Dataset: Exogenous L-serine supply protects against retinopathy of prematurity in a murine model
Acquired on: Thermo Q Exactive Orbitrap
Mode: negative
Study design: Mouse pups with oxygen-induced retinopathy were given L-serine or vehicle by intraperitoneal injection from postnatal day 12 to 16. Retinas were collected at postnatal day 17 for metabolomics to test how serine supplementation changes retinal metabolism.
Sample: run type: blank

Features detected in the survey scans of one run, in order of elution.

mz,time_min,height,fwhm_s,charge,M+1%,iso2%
237.8786,16.75,9.3e3,13,-,-,-
353.8628,16.75,9.2e3,20,-,-,-
762.6520,16.75,9.2e3,8,-,-,-
239.9093,16.75,8.7e3,12,-,-,-
157.2735,16.75,8.7e3,20,-,-,-
462.1879,16.75,8.3e3,23,-,-,-
69.8987,16.75,7.3e3,20,-,-,-
629.0903,16.75,7.2e3,14,-,-,-
215.8365,16.77,4.1e4,521,-,-,-
420.8417,16.77,4.1e4,9,-,-,-
522.7540,16.77,4.0e4,13,-,-,-
318.8722,16.77,4.0e4,8,-,-,-
139.0057,16.77,3.2e4,26,-,-,-
192.0218,16.77,2.7e4,30,-,-,-
299.8570,16.77,2.7e4,9,1,31,-
358.8500,16.77,2.7e4,17,-,-,-
516.7459,16.77,2.6e4,7,-,-,-
396.8343,16.77,2.4e4,13,-,-,-
544.7359,16.77,2.2e4,16,-,-,-
338.8502,16.77,2.0e4,16,-,-,-
474.8115,16.77,1.9e4,12,-,-,-
400.8711,16.77,1.9e4,5,-,-,-
338.8159,16.77,1.7e4,7,-,-,-
434.8376,16.77,1.6e4,20,-,-,-
84.4593,16.77,1.6e4,8,-,-,-
300.8544,16.77,1.6e4,8,-,-,-
436.8922,16.77,1.6e4,13,-,-,-
560.7092,16.77,1.6e4,9,-,-,-
342.8644,16.77,1.5e4,15,-,-,-
157.9296,16.77,1.5e4,8,-,-,-
160.9282,16.77,1.5e4,5,-,-,-
207.0110,16.77,1.5e4,26,-,-,-
115.0024,16.77,1.3e4,12,-,-,-
274.9528,16.77,1.3e4,13,-,-,-
502.7350,16.77,1.2e4,8,-,-,-
323.1677,16.77,1.2e4,30,-,-,-
78.3646,16.77,1.2e4,16,-,-,-
406.8816,16.77,1.1e4,9,-,-,-
249.8754,16.77,1.1e4,16,-,-,-
88.4669,16.77,1.1e4,26,-,-,-
419.8458,16.77,1.1e4,11,-,-,-
196.9032,16.77,1.1e4,37,-,-,-
293.1785,16.77,1.0e4,22,-,-,-
337.9051,16.77,9.9e3,13,-,-,-
218.8903,16.77,9.9e3,5,-,-,-
294.9924,16.77,9.9e3,20,-,-,-
353.2147,16.77,9.7e3,23,-,-,-
396.8054,16.77,9.7e3,19,-,-,-
173.0079,16.77,9.5e3,20,-,-,-
360.8134,16.77,9.3e3,12,-,-,-
295.1364,16.77,9.3e3,16,-,-,-
134.0080,16.77,8.6e3,17,-,-,-
69.8992,16.77,8.4e3,22,-,-,-
378.8240,16.77,8.4e3,9,-,-,-
115.5482,16.77,8.2e3,17,-,-,-
222.8954,16.77,7.5e3,11,-,-,-
905.8834,16.77,7.3e3,19,-,-,-
157.2724,16.77,7.1e3,17,-,-,-
88.4298,16.77,7.1e3,12,-,-,-
187.1682,16.77,7.0e3,20,-,-,-
345.1294,16.77,6.7e3,34,-,-,-
69.8732,16.77,6.7e3,20,-,-,-
194.9537,16.77,6.3e3,34,-,-,-
357.0242,16.79,2.7e4,7,-,-,-
274.8714,16.79,2.7e4,17,-,-,-
217.8347,16.79,2.0e4,1038,-,-,-
143.9143,16.79,1.7e4,19,-,-,-
550.8000,16.79,1.5e4,15,-,-,-
68.0129,16.79,1.3e4,17,-,-,-
183.0103,16.79,1.3e4,24,-,-,-
221.8077,16.79,1.1e4,16,-,-,-
175.9358,16.79,1.1e4,9,-,-,-
566.7176,16.79,9.6e3,22,-,-,-
220.8797,16.79,9.2e3,11,-,-,-
294.8483,16.79,8.7e3,16,-,-,-
314.1669,16.79,8.7e3,19,-,-,-
498.8192,16.79,8.2e3,11,-,-,-
95.9844,16.79,8.0e3,32,-,-,-
178.8830,16.79,8.0e3,15,-,-,-
206.8362,16.79,7.7e3,19,-,-,-
134.0072,16.79,6.9e3,34,-,-,-
418.8820,16.79,6.9e3,5,-,-,-
88.4653,16.79,6.8e3,22,-,-,-
279.5947,16.79,6.4e3,12,-,-,-
287.8331,16.81,1.4e4,16,-,-,-
84.4579,16.81,1.2e4,12,-,-,-
432.7725,16.81,1.0e4,19,-,-,-
176.8940,16.81,9.5e3,23,-,-,-
75.0075,16.81,8.8e3,9,-,-,-
87.0075,16.81,8.3e3,20,-,-,-
682.9780,16.81,7.7e3,8,-,-,-
165.0769,16.81,7.6e3,12,-,-,-
87.0439,16.81,6.5e3,24,-,-,-
826.3996,16.81,6.5e3,8,-,-,-
273.8902,16.84,4.3e4,37,-,-,-
177.9018,16.84,2.0e4,33,-,-,-
198.9821,16.84,1.9e4,17,-,-,-
95.9748,16.84,1.5e4,22,-,-,-
248.0790,16.84,1.3e4,19,2,41,-
327.1900,16.84,1.3e4,27,-,-,-
209.0291,16.84,1.2e4,23,-,-,-
143.1064,16.84,1.2e4,15,-,-,-
237.9067,16.84,1.1e4,20,-,-,-
78.3642,16.84,1.1e4,13,-,-,-
195.9125,16.84,9.3e3,22,-,-,-
366.8278,16.84,8.6e3,15,-,-,-
429.7642,16.84,8.1e3,11,-,-,-
118.9973,16.84,8.1e3,34,-,-,-
374.8149,16.84,7.2e3,17,-,-,-
513.1644,16.86,3.1e4,48,1,28,-
98.9546,16.86,2.8e4,20,-,-,-
176.9425,16.86,2.6e4,15,-,-,-
456.8200,16.86,2.6e4,27,-,-,-
341.1948,16.86,2.3e4,27,1,38,-
378.8428,16.86,2.3e4,28,-,-,-
270.9245,16.86,2.1e4,22,-,-,-
265.1469,16.86,1.8e4,45,-,-,-
356.8972,16.86,1.2e4,16,-,-,-
450.8119,16.86,1.1e4,19,-,-,-
112.9360,16.86,1.1e4,24,-,-,-
374.8459,16.86,9.5e3,7,-,-,-
300.9671,16.86,9.4e3,27,-,-,-
270.9339,16.86,9.1e3,23,-,-,-
139.9368,16.86,9.1e3,19,-,-,-
109.9407,16.86,8.7e3,22,-,-,-
418.7874,16.86,8.5e3,26,-,-,-
377.8245,16.86,8.5e3,16,-,-,-
98.9630,16.86,7.6e3,13,-,-,-
78.3656,16.86,7.1e3,19,-,-,-
313.1635,16.88,3.3e4,26,-,-,-
314.8792,16.88,2.8e4,12,-,-,-
338.8863,16.88,2.4e4,11,1,23,-
82.9529,16.88,2.3e4,503,-,-,-
88.9868,16.88,2.2e4,30,-,-,-
471.1173,16.88,1.8e4,38,-,-,-
246.9489,16.88,1.3e4,17,-,-,-
176.9500,16.88,1.2e4,24,-,-,-
274.8901,16.88,1.2e4,24,-,-,-
314.8026,16.88,1.1e4,23,-,-,-
213.0110,16.88,1.0e4,12,-,-,-
582.6924,16.88,9.7e3,20,-,-,-
73.0282,16.88,9.7e3,24,-,-,-
337.1834,16.88,9.3e3,26,-,-,-
205.8659,16.88,9.1e3,67,-,-,-
185.8670,16.88,9.0e3,48,-,-,-
369.8369,16.88,8.5e3,20,-,-,-
826.4452,16.88,7.0e3,9,-,-,-
252.9137,16.90,4.4e4,20,-,-,-
290.8416,16.90,3.3e4,22,-,-,-
133.0506,16.90,3.2e4,75,-,-,-
236.9016,16.90,3.0e4,20,-,-,-
348.9112,16.90,2.7e4,15,-,-,-
279.8462,16.90,2.5e4,17,-,-,-
176.9347,16.90,2.1e4,20,-,-,-
156.9350,16.90,1.7e4,15,-,-,-
262.8769,16.90,1.2e4,23,-,-,-
313.1744,16.90,1.1e4,35,-,-,-
500.1507,16.90,1.1e4,39,-,-,-
93.0082,16.90,8.5e3,50,-,-,-
588.6997,16.90,8.3e3,19,-,-,-
161.0454,16.90,8.2e3,20,-,-,-
158.0458,16.90,7.7e3,45,-,-,-
400.8060,16.90,7.4e3,8,-,-,-
302.0508,16.90,7.1e3,12,-,-,-
175.9453,16.92,3.3e4,17,-,-,-
253.9228,16.92,3.2e4,16,1,24,-
80.9640,16.92,3.2e4,248,-,-,-
254.9200,16.92,2.0e4,20,-,-,-
380.8316,16.92,2.0e4,22,-,-,-
313.8896,16.92,1.8e4,19,-,-,-
408.8781,16.92,1.6e4,13,-,-,-
604.6738,16.92,1.2e4,17,-,-,-
194.9452,16.92,1.2e4,23,-,-,-
402.8136,16.92,1.2e4,24,-,-,-
400.8243,16.92,1.1e4,19,-,-,-
426.8883,16.92,9.4e3,13,-,-,-
410.7868,16.92,9.4e3,16,-,-,-
163.0235,16.92,8.3e3,24,-,-,-
173.0820,16.92,7.7e3,7,-,-,-
79.9561,16.92,7.3e3,17,-,-,-
193.0227,16.92,6.8e3,19,-,-,-
338.8944,16.92,6.5e3,37,-,-,-
235.9123,16.95,4.1e4,16,1,17,-
236.9094,16.95,2.2e4,17,-,-,-
258.9492,16.95,2.0e4,16,-,-,-
314.8870,16.95,1.6e4,12,-,-,-
172.0616,16.95,1.4e4,51,-,-,-
213.0882,16.95,9.6e3,28,-,-,-
129.0180,16.95,7.3e3,27,-,-,-
185.0819,16.95,6.8e3,52,-,-,-
620.6477,16.95,6.6e3,19,-,-,-
499.1488,16.97,3.8e4,45,-,-,-
472.7939,16.97,1.5e4,34,-,-,-
258.9201,16.97,1.1e4,107,-,-,-
76.9566,16.97,1.1e4,34,-,-,-
196.9032,16.97,9.0e3,41,-,-,-
348.9018,16.97,8.7e3,13,-,-,-
221.8052,16.97,8.1e3,33,-,-,-
416.8640,16.97,7.5e3,11,-,-,-
199.1691,16.97,6.7e3,11,-,-,-
69.8997,16.97,6.7e3,28,-,-,-
294.8795,16.99,2.5e4,15,-,-,-
406.9017,16.99,1.9e4,22,-,-,-
390.8674,16.99,1.3e4,12,-,-,-
416.7985,16.99,7.1e3,43,-,-,-
348.9339,16.99,7.1e3,18,-,-,-
360.9338,16.99,6.8e3,26,-,-,-
335.9012,17.01,1.8e4,24,-,-,-
396.8641,17.01,1.6e4,23,1,37,-
337.8973,17.01,1.3e4,23,-,-,-
486.1353,17.01,1.0e4,34,-,-,-
414.8746,17.01,9.8e3,20,-,-,-
372.8568,17.01,8.7e3,16,-,-,-
205.0707,17.01,7.9e3,33,-,-,-
140.0088,17.01,6.5e3,82,-,-,-
198.9531,17.01,6.5e3,74,-,-,-
149.0455,17.04,1.2e4,20,-,-,-
119.0601,17.04,7.1e3,33,-,-,-
577.1252,17.04,6.6e3,21,-,-,-
147.0284,17.06,1.4e4,46,-,-,-
124.0060,17.06,1.3e4,143,-,-,-
474.8414,17.06,9.1e3,30,-,-,-
106.0593,17.06,7.9e3,45,-,-,-
890.2806,17.06,6.5e3,14,-,-,-
204.0878,17.06,6.3e3,63,-,-,-
134.9718,17.08,4.1e4,38,-,-,-
166.0530,17.08,3.7e4,97,-,-,-
94.9629,17.08,3.6e4,14,-,-,-
183.9987,17.08,1.8e4,73,-,-,-
276.9307,17.08,8.6e3,56,-,-,-
76.9569,17.08,8.4e3,7,-,-,-
255.8794,17.08,8.1e3,21,-,-,-
216.9203,17.10,8.2e3,14,-,-,-
208.9334,17.13,2.9e4,62,-,-,-
128.0340,17.13,8.5e3,33,-,-,-
89.0133,17.13,8.4e3,22,-,-,-
210.9304,17.17,1.2e4,27,-,-,-
317.8730,17.22,3.3e4,12,-,-,-
172.9165,17.22,2.0e4,8,-,-,-
339.8550,17.22,1.1e4,10,-,-,-
216.9204,17.22,9.8e3,7,-,-,-
154.9120,17.22,8.7e3,16,-,-,-
121.0506,17.24,3.3e4,35,-,-,-
133.0394,17.24,9.1e3,44,-,-,-
161.0455,17.24,8.0e3,15,-,-,-
149.0455,17.27,1.3e4,16,-,-,-
184.0616,17.27,1.1e4,12,-,-,-
97.0394,17.27,8.0e3,11,-,-,-
286.9110,17.36,9.5e3,136,-,-,-
78.3644,17.36,7.6e3,21,-,-,-
154.0608,17.36,7.5e3,99,-,-,-
161.0455,17.38,8.9e3,10,-,-,-
172.9151,17.43,3.0e4,23,-,-,-
106.0197,17.43,7.5e3,30,-,-,-
172.9988,17.52,2.3e4,32,-,-,-
161.0455,17.52,6.8e3,11,-,-,-
121.0198,17.54,8.3e3,105,-,-,-
225.0883,17.54,7.5e3,59,-,-,-
118.9927,17.58,1.4e4,29,-,-,-
76.9568,17.58,1.1e4,28,-,-,-
119.0236,17.63,1.0e4,80,-,-,-
149.0455,17.65,1.2e4,11,-,-,-
294.8947,17.65,7.7e3,45,-,-,-
316.9267,17.65,7.6e3,33,-,-,-
190.0721,17.75,1.2e4,67,-,-,-
116.0241,17.75,9.7e3,21,-,-,-
183.0664,17.75,8.4e3,14,-,-,-
84.4586,17.75,7.1e3,18,-,-,-
171.0664,17.77,2.2e4,74,-,-,-
111.0551,17.77,6.7e3,41,-,-,-
90.0086,17.79,2.4e4,15,-,-,-
120.0190,17.82,3.6e4,33,-,-,-
175.0613,17.82,1.7e4,74,-,-,-
154.9817,17.82,1.5e4,28,-,-,-
149.0455,17.82,1.2e4,14,-,-,-
144.0553,17.82,1.2e4,43,-,-,-
146.0710,17.82,1.1e4,74,-,-,-
187.0614,17.82,1.1e4,15,-,-,-
201.0769,17.82,9.5e3,18,-,-,-
135.0550,17.82,9.5e3,22,-,-,-
161.0457,17.82,8.9e3,11,-,-,-
173.0456,17.82,7.8e3,21,-,-,-
283.0301,17.82,7.5e3,175,-,-,-
173.0819,17.82,7.1e3,26,-,-,-
243.0989,17.82,6.9e3,80,-,-,-
108.0554,17.82,6.6e3,91,-,-,-
117.0192,17.82,6.5e3,30,-,-,-
350.8592,17.84,6.9e3,15,-,-,-
245.9596,17.84,6.6e3,190,-,-,-
164.0453,17.84,6.5e3,12,-,-,-
95.9843,17.88,6.8e3,67,-,-,-
159.0662,17.91,2.5e4,16,-,-,-
189.0770,17.91,1.7e4,51,-,-,-
146.0346,17.91,1.1e4,7,-,-,-
200.0928,17.91,9.6e3,37,-,-,-
173.9607,17.91,7.6e3,58,-,-,-
228.0879,17.91,7.6e3,18,-,-,-
196.9353,17.91,7.4e3,23,-,-,-
78.3646,17.91,7.0e3,30,-,-,-
172.9972,17.93,3.0e4,30,-,-,-
174.0659,17.93,6.8e3,32,-,-,-
136.9351,17.95,2.0e4,87,-,-,-
78.3643,17.98,7.2e3,76,-,-,-
161.0452,17.98,6.7e3,21,-,-,-
334.8721,18.00,8.1e3,63,-,-,-
214.9128,18.02,8.2e3,30,-,-,-
236.9203,18.05,6.7e3,93,-,-,-
96.0554,18.09,6.4e3,36,-,-,-
197.9926,18.11,3.6e4,262,-,-,-
172.9146,18.11,2.6e4,22,-,-,-
178.9824,18.14,4.2e4,81,-,-,-
149.0456,18.16,1.3e4,21,-,-,-
135.0285,18.18,2.3e4,282,-,-,-
154.9805,18.18,1.7e4,41,-,-,-
121.0198,18.18,7.1e3,14,-,-,-
164.0102,18.21,2.4e4,11,2,20,-
294.8871,18.21,2.2e4,209,-,-,-
120.0203,18.21,2.1e4,10,-,-,-
196.0516,18.21,1.3e4,8,-,-,-
173.9605,18.21,8.2e3,22,-,-,-
172.9159,18.23,3.6e4,16,-,-,-
142.0152,18.23,2.6e4,10,-,-,-
147.0284,18.23,1.3e4,10,-,-,-
84.4576,18.23,7.2e3,40,-,-,-
118.9927,18.25,1.5e4,17,-,-,-
154.9120,18.25,1.4e4,19,-,-,-
76.9568,18.25,1.3e4,17,-,-,-
164.0340,18.25,7.7e3,147,-,-,-
161.0455,18.30,7.5e3,30,-,-,-
114.9004,18.30,7.4e3,69,-,-,-
76.9809,18.32,1.4e4,15,-,-,-
358.8793,18.34,7.1e3,23,-,-,-
172.9977,18.37,3.1e4,21,-,-,-
126.0296,18.37,9.5e3,133,-,-,-
78.9730,18.37,7.7e3,26,-,-,-
234.9277,18.39,1.0e4,191,-,-,-
274.9053,18.44,9.7e3,166,-,-,-
196.9353,18.46,1.3e4,22,-,-,-
121.0198,18.46,7.5e3,22,-,-,-
84.4584,18.48,7.0e3,55,-,-,-
94.9965,18.50,2.7e4,16,-,-,-
172.9990,18.50,1.5e4,8,-,-,-
226.9493,18.50,1.4e4,231,-,-,-
149.0455,18.50,9.5e3,10,-,-,-
154.9820,18.50,8.5e3,16,-,-,-
76.9813,18.50,7.1e3,15,-,-,-
176.9279,18.53,2.3e4,109,-,-,-
136.9351,18.53,2.0e4,38,-,-,-
199.1690,18.53,6.7e3,30,-,-,-
78.3648,18.57,6.9e3,30,-,-,-
173.0817,18.57,6.9e3,7,-,-,-
108.0191,18.60,1.8e4,15,-,-,-
149.0456,18.60,1.7e4,15,-,-,-
95.0238,18.60,1.3e4,5,-,-,-
161.0456,18.60,9.8e3,14,-,-,-
117.0191,18.60,8.7e3,10,-,-,-
106.0197,18.60,7.4e3,23,-,-,-
93.0082,18.60,7.4e3,15,-,-,-
108.0554,18.60,6.5e3,26,-,-,-
172.9151,18.62,3.5e4,19,-,-,-
154.9108,18.62,1.7e4,23,-,-,-
118.9919,18.62,1.7e4,22,-,-,-
76.9564,18.62,1.4e4,22,-,-,-
119.0399,18.62,8.6e3,8,-,-,-
178.9616,18.64,7.9e3,59,-,-,-
371.8672,18.66,9.2e3,127,-,-,-
120.0190,18.69,4.0e4,71,-,-,-
175.0613,18.71,1.4e4,27,-,-,-
142.0397,18.71,6.5e3,12,-,-,-
154.9804,18.73,1.7e4,38,-,-,-
184.9930,18.78,1.7e4,263,-,-,-
132.8665,18.78,7.8e3,205,-,-,-
173.9606,18.80,9.2e3,40,-,-,-
214.9129,18.80,8.0e3,69,-,-,-
176.9279,18.82,2.2e4,39,-,-,-
204.9384,18.82,6.9e3,59,-,-,-
150.9457,18.85,9.0e3,27,-,-,-
312.8978,18.87,1.6e4,197,-,-,-
293.8901,18.89,3.3e4,208,-,-,-
175.0612,18.89,1.1e4,18,-,-,-
173.0819,18.89,7.2e3,10,-,-,-
342.9968,18.89,6.3e3,126,-,-,-
340.8390,18.94,2.2e4,11,-,-,-
362.8211,18.94,1.1e4,11,-,-,-
84.4590,18.94,7.6e3,30,-,-,-
147.0281,18.96,9.0e3,6,-,-,-
99.0187,18.96,6.5e3,100,-,-,-
372.8646,18.98,7.9e3,51,-,-,-
334.9375,19.01,2.2e4,202,-,-,-
314.8727,19.01,6.6e3,14,-,-,-
232.8946,19.03,7.4e3,106,-,-,-
311.9006,19.05,2.5e4,204,-,-,-
156.9502,19.05,1.7e4,233,-,-,-
168.9474,19.05,1.4e4,124,-,-,-
95.9843,19.05,6.6e3,41,-,-,-
172.9159,19.15,3.3e4,14,-,-,-
235.9524,19.15,1.8e4,267,-,-,-
118.9925,19.15,1.6e4,30,-,-,-
149.0456,19.15,1.1e4,19,-,-,-
172.9982,19.17,3.1e4,12,-,-,-
